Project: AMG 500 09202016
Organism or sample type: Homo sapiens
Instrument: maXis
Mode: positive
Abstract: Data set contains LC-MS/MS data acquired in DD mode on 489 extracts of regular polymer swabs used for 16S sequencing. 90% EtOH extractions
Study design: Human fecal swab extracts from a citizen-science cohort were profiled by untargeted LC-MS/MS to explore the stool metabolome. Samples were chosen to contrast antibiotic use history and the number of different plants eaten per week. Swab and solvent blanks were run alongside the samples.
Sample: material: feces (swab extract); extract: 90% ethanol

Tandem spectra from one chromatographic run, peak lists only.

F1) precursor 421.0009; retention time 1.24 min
ProductMz    I(rel)
=========================
100.0513     4
144.9840     4
221.0173     30
223.0187     4
238.9846     26
239.1311     4
240.9834     8
355.2127     4
419.0037     100
420.9982     89

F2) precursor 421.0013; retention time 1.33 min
ProductMz    I(rel)
=========================
155.0190     4
182.9768     4
221.0200     30
238.9849     23
239.1223     4
240.9773     10
331.2343     4
419.0030     100
419.2162     4
421.0021     69

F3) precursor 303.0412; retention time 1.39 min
ProductMz    I(rel)
=========================
121.0617     36
143.1161     36
166.9787     75
184.9900     41
195.0154     34
205.0172     59
223.0290     46
241.0422     100
257.0097     52
280.0293     52

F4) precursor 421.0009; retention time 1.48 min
ProductMz    I(rel)
=========================
203.0089     3
221.0178     28
223.0147     10
238.9865     25
239.0305     4
240.9807     14
419.0040     100
420.9993     90

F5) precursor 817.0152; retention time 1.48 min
ProductMz    I(rel)
=========================
221.0189     14
238.9822     11
240.9807     10
416.9954     8
417.4940     7
419.0023     100
420.0074     18
420.9997     74
422.0024     12
422.9977     12

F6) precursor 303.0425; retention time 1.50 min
ProductMz    I(rel)
=========================
117.0083     37
121.0698     42
195.0094     57
205.0187     37
223.0279     81
238.0025     37
238.9993     71
241.0383     100
257.0098     50
275.0194     56

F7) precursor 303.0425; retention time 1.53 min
ProductMz    I(rel)
=========================
166.9792     38
184.9887     62
223.0282     59
238.9956     38
241.0379     100
244.0019     32
257.0083     33
259.0431     32
275.0217     32
280.0247     59

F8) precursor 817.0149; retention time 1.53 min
ProductMz    I(rel)
=========================
221.0180     12
223.0165     8
238.9840     13
240.9811     4
416.9929     6
419.0042     100
420.0040     8
421.0009     55
422.0051     7
422.9952     10

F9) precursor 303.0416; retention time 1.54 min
ProductMz    I(rel)
=========================
152.9643     38
166.9790     78
184.9891     47
195.0155     38
223.0317     55
236.9910     36
239.0027     60
241.0368     100
257.0046     37
280.0298     59

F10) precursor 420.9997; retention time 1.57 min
ProductMz    I(rel)
=========================
162.1125     7
221.0184     11
228.0004     8
233.0359     8
237.1392     10
238.9856     29
256.0960     8
354.1565     7
419.0044     100
421.0048     93

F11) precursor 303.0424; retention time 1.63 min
ProductMz    I(rel)
=========================
152.9633     27
166.9767     100
184.9869     45
195.0128     40
239.0011     31
257.0081     78
262.0195     20
274.0161     20
275.0190     62
280.0236     60

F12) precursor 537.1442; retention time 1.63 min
ProductMz    I(rel)
=========================
205.0156     46
206.0233     20
223.0275     53
224.0313     20
239.0240     13
241.0383     59
242.0470     19
259.0529     24
371.0801     53
389.0942     100

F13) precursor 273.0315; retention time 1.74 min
ProductMz    I(rel)
=========================
91.0546      21
140.0735     19
164.9988     100
166.9749     13
184.9903     13
186.0148     13
197.9760     14
206.0273     19
250.0097     19
255.9041     16

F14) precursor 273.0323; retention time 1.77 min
ProductMz    I(rel)
=========================
78.9475      11
92.0575      9
137.0686     9
161.9592     9
164.9986     100
167.0027     9
174.9943     10
176.9767     8
183.0099     11
250.0168     16

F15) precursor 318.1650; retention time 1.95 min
ProductMz    I(rel)
=========================
113.9614     11
122.0651     18
133.0903     9
151.0981     9
175.1389     9
181.0441     13
209.9996     14
287.1440     10
316.1546     16
318.1622     100

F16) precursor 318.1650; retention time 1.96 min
ProductMz    I(rel)
=========================
89.0586      15
115.0766     10
144.0810     14
159.0897     15
224.0711     9
233.1474     9
261.1323     9
265.1695     12
316.1645     10
318.1666     100

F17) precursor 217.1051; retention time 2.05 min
ProductMz    I(rel)
=========================
119.9544     8
145.9669     6
166.9353     6
174.9628     7
176.9241     12
187.9200     5
195.0498     10
212.9701     8
217.1032     100

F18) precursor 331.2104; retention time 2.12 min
ProductMz    I(rel)
=========================
121.1000     12
133.0869     18
144.0746     13
167.0333     11
264.9100     14
265.9027     13
279.1147     12
293.0639     12
309.0764     12
331.2066     100

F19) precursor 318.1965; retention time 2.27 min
ProductMz    I(rel)
=========================
89.0605      100
102.0687     28
117.0903     10
124.0794     28
130.0875     10
133.0855     51
134.0865     11
146.0938     9
177.1116     24
188.0683     9

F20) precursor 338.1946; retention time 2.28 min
ProductMz    I(rel)
=========================
84.0783      13
89.0595      100
99.0436      13
107.0728     16
131.0673     16
133.0848     41
166.0891     15
177.1138     23
188.1035     15
251.0808     19

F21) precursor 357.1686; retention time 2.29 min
ProductMz    I(rel)
=========================
89.0637      59
103.0365     69
124.0781     38
133.0875     47
155.0990     39
163.0288     45
207.0542     56
349.1918     38
353.1057     38
357.1648     100

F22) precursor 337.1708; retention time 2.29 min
ProductMz    I(rel)
=========================
86.0584      21
87.0458      27
89.0594      100
102.0693     27
120.0569     20
122.0634     29
133.0853     67
199.0968     22
233.0699     23
337.1724     90

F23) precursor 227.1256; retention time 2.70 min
ProductMz    I(rel)
=========================
116.9749     14
117.9773     11
128.9534     10
145.1012     18
173.1111     11
181.9582     11
190.1496     14
191.1056     10
197.0478     14
227.1276     100

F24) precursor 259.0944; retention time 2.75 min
ProductMz    I(rel)
=========================
87.0445      11
102.0950     5
109.0986     2
138.0939     2
147.0403     3
156.1776     3
200.2032     11
215.0502     3
243.1421     3
259.0945     100

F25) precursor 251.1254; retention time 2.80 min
ProductMz    I(rel)
=========================
80.0586      14
107.0814     15
111.1161     15
133.0988     13
150.0978     5
164.1039     17
187.9827     11
226.9542     14
251.1233     100

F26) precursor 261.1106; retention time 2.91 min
ProductMz    I(rel)
=========================
87.0626      7
88.0733      8
124.9892     6
137.0549     12
186.1854     6
215.1035     7
219.1200     8
231.1121     10
237.1869     7
261.1075     100

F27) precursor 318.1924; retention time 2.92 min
ProductMz    I(rel)
=========================
129.0437     7
130.1328     14
155.1297     8
157.0398     7
162.0544     7
174.0410     12
189.0653     24
190.0719     7
299.1413     8
318.1921     100

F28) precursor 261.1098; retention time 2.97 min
ProductMz    I(rel)
=========================
79.0561      8
88.0758      47
93.0707      5
95.0872      7
120.0667     13
153.1271     5
165.0701     8
214.2158     22
215.1787     6
261.1078     100

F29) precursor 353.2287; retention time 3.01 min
ProductMz    I(rel)
=========================
81.0489      13
142.0815     13
203.0605     13
214.0191     15
233.1555     14
289.1925     14
293.1358     20
301.2281     13
351.2343     15
353.2325     100

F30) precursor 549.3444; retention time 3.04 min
ProductMz    I(rel)
=========================
136.0731     7
211.1240     8
225.1377     21
226.1449     6
227.1531     6
299.1751     100
300.1809     45
301.1855     13
547.3307     24
549.3434     33

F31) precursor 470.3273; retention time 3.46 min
ProductMz    I(rel)
=========================
119.0752     5
133.1002     6
158.0950     7
405.1678     8
423.3123     6
424.3164     11
452.3151     61
453.3162     26
468.2297     8
470.3263     100

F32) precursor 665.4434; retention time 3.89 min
ProductMz    I(rel)
=========================
81.0704      3
129.0688     2
131.0866     5
227.1773     4
281.2477     3
285.2256     2
607.3105     3
609.2878     2
662.4960     2
665.4458     100

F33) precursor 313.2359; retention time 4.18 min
ProductMz    I(rel)
=========================
83.0859      6
141.0650     5
164.1082     6
209.1187     6
227.0687     8
265.2179     6
278.2165     7
293.2072     10
298.2427     9
313.2351     100

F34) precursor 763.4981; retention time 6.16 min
ProductMz    I(rel)
=========================
311.2891     4
451.2209     3
464.2785     3
703.4922     3
761.5025     87
763.4991     100

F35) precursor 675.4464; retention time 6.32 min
ProductMz    I(rel)
=========================
115.0766     1
204.1865     1
279.2330     2
311.2953     3
347.7118     1
536.5059     1
673.4514     33
675.4446     100

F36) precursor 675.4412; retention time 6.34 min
ProductMz    I(rel)
=========================
87.0423      2
117.0872     2
122.1043     2
311.2938     3
615.4413     2
673.4489     59
675.4437     100

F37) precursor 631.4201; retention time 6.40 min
ProductMz    I(rel)
=========================
95.0883      1
163.1416     1
182.0883     1
200.0963     1
311.2953     2
372.2393     1
414.2626     1
568.4296     1
629.4246     24
631.4193     100

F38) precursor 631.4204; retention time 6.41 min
ProductMz    I(rel)
=========================
105.0679     1
109.0732     2
126.0946     2
145.1076     1
161.1330     1
568.4205     2
571.4249     1
629.4232     38
631.4182     100

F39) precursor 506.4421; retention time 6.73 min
ProductMz    I(rel)
=========================
117.0922     5
142.0265     10
177.1098     8
201.1647     6
311.2931     100
312.2956     20
389.3456     6
461.3826     5
484.1228     6
503.4455     6

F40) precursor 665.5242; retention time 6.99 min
ProductMz    I(rel)
=========================
89.0589      7
210.0802     3
311.2986     4
339.3257     100
340.3276     26
341.3336     3
524.5037     4
665.5316     4

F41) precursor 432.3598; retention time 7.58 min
ProductMz    I(rel)
=========================
98.9841      100
116.9948     10
152.0832     3
164.0835     7
191.1064     21
432.3591     7

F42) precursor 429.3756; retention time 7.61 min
ProductMz    I(rel)
=========================
81.0708      9
145.1022     14
151.0784     16
156.0973     8
164.0809     19
167.9864     8
189.0888     15
191.1081     52
209.1856     8
429.3733     100

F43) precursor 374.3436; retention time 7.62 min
ProductMz    I(rel)
=========================
82.0760      9
85.0880      7
86.0964      9
95.0462      6
95.0866      8
149.1326     8
227.2074     7
234.2200     7
372.3416     11
374.3425     100

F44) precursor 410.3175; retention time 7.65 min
ProductMz    I(rel)
=========================
81.0705      25
95.0833      22
123.1144     25
137.1306     20
151.0751     100
187.1103     20
189.1628     19
191.1046     40
218.1228     18
410.3177     97

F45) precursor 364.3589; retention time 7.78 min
ProductMz    I(rel)
=========================
83.0857      5
95.0514      7
98.0595      5
109.0646     5
111.1111     4
137.1304     3
207.2242     5
237.1646     7
308.2876     3
364.3579     100

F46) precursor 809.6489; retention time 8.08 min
ProductMz    I(rel)
=========================
175.1327     1
184.0740     7
283.2644     6
284.2783     1
311.2961     1
312.2975     1
553.4139     1
805.6072     1
805.7037     1
809.6488     100

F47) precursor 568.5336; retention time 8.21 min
ProductMz    I(rel)
=========================
252.2709     18
253.2715     4
264.2701     100
265.2738     19
282.2799     14
310.3117     7
520.5139     7
532.5121     12
550.5211     41
551.5229     16

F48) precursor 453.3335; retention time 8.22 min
ProductMz    I(rel)
=========================
98.9847      13
175.1189     4
187.0362     100
188.0407     5
205.0497     12
267.1699     4
434.3596     4
450.3839     6
451.3974     10
453.3332     85

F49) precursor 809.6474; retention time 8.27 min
ProductMz    I(rel)
=========================
184.0734     1
283.2625     3
284.2663     2
311.2929     3
312.2966     2
805.6995     2
806.6968     1
809.6473     100

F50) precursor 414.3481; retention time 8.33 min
ProductMz    I(rel)
=========================
123.0819     6
123.1184     5
135.0785     5
150.0667     18
151.0762     80
165.0876     5
177.0903     9
191.1077     14
192.1130     5
414.3470     100

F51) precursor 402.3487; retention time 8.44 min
ProductMz    I(rel)
=========================
136.0518     3
137.0598     24
138.0666     8
150.0658     2
163.0749     4
177.0905     15
178.0954     2
191.1057     2
400.3730     2
402.3492     100

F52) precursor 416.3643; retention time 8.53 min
ProductMz    I(rel)
=========================
123.0786     5
135.0821     4
150.0688     16
151.0760     100
152.0806     6
177.0882     7
191.1054     22
206.1252     4
414.3857     7
416.3650     74

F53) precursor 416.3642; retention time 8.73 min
ProductMz    I(rel)
=========================
122.0739     3
123.0810     4
150.0676     11
151.0750     76
152.0809     8
177.0897     4
191.1061     17
205.1235     4
416.3652     100

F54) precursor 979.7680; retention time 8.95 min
ProductMz    I(rel)
=========================
255.2323     17
256.2352     4
283.2631     100
284.2666     18
311.2943     17
312.2987     4

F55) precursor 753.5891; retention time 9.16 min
ProductMz    I(rel)
=========================
255.2346     1
256.2393     1
283.2604     1
497.3523     1
525.3774     1
749.6243     2
749.6749     1
750.6345     1
753.5888     100

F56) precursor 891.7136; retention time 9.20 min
ProductMz    I(rel)
=========================
255.2321     16
256.2347     3
283.2633     100
284.2674     16
311.2956     14

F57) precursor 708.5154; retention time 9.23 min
ProductMz    I(rel)
=========================
327.0778     36
383.1447     22
439.2050     47
495.2694     78
496.2701     26
551.3315     12
663.4569     100
664.4621     29
665.4644     12
708.5109     12

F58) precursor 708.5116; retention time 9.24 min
ProductMz    I(rel)
=========================
327.0780     26
383.1376     12
439.2046     21
495.2666     66
496.2679     13
551.3308     12
607.3978     13
663.4559     100
664.4605     45
708.5048     8

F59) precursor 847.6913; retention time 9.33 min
ProductMz    I(rel)
=========================
255.2333     14
283.2647     100
284.2678     18
311.2962     16
312.3009     4

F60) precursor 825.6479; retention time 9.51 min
ProductMz    I(rel)
=========================
255.2316     1
283.2654     3
284.2674     2
312.3024     1
821.6901     2
825.6484     100
